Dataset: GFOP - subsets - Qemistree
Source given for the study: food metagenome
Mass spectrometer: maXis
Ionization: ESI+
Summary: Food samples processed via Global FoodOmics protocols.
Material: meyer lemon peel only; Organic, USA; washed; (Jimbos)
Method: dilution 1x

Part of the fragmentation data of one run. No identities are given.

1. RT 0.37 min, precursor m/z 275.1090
97.028 4
98.061 7
98.973 3
110.095 4
130.049 3
138.092 7
155.092 16
156.067 4
156.101 9
168.064 5
200.096 5
256.114 9
273.092 19
275.109 100

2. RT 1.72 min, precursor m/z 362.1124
103.055 24
110.974 8
131.048 100
132.052 12
161.012 4
163.073 22
164.077 6
170.997 4
189.006 5
201.006 11
202.058 6
219.017 25
237.027 20
255.036 5

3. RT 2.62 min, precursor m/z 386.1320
103.037 18
127.036 100
297.086 26
327.138 83

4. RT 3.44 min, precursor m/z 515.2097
127.038 4
146.058 10
161.099 3
177.055 3
329.086 4
347.092 3
371.171 4
453.210 11
455.192 9
469.199 3
497.204 7
513.200 5
515.210 100

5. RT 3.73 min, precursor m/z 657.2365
127.040 2
145.049 2
154.047 2
210.075 2
228.085 33
229.088 4
396.131 5
432.150 10
433.183 5
450.160 6
477.174 2
495.183 100
496.187 21
497.129 5
497.191 6
498.196 2
657.236 41

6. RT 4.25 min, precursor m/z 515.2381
97.026 5
99.044 4
127.038 22
131.087 4
133.061 4
133.099 20
135.076 6
137.094 19
145.051 16
147.079 5
147.118 4
149.098 9
151.114 6
161.061 11
161.094 5
165.093 4
165.127 45
166.128 7
173.132 5
191.145 12
209.152 100
210.155 16

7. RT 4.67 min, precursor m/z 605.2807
85.028 3
103.038 4
109.028 6
127.037 25
145.049 6
177.163 11
187.057 2
195.173 3
207.066 2
213.040 5
231.048 7
273.062 2
291.070 4
301.070 100
302.071 7
375.090 4
463.125 8

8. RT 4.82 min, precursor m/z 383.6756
107.051 8
136.075 6
226.098 6
242.084 3
298.132 10
304.132 11
313.140 7
326.162 9
341.167 4
352.160 5
354.670 3
355.175 4
360.675 10
361.171 7
368.671 21
369.172 17
369.679 10
370.176 8
374.669 49
375.171 16
375.664 5
383.676 100

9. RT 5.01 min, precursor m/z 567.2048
127.037 5
181.084 3
185.043 5
327.104 14
329.086 8
347.096 9
371.100 11
389.106 50
390.110 6
433.097 100
434.097 21
461.217 4
523.161 3
523.215 19
524.220 6
567.205 30

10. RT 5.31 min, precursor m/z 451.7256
228.084 6
296.140 7
310.152 6
315.666 9
345.668 11
346.171 13
352.675 12
353.172 8
388.204 5
389.196 5
402.210 10
403.206 6
437.731 19
438.231 12
451.724 100

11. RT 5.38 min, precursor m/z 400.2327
327.086 16
328.091 3
330.070 2
342.108 11
343.046 3
344.088 3
345.098 7
355.080 4
357.060 2
357.097 2
358.062 2
359.110 4
370.102 8
373.091 100
374.097 10
387.106 13
388.112 19

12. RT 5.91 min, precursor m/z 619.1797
287.944 4
289.942 5
290.925 4
291.939 4
329.958 4
331.953 12
333.948 4
351.955 7
353.953 6
373.964 4
393.969 16
413.976 11
415.971 12
416.955 3
455.986 20
457.985 6
475.992 19
477.988 39
478.985 4
540.006 100
541.003 8
558.015 38
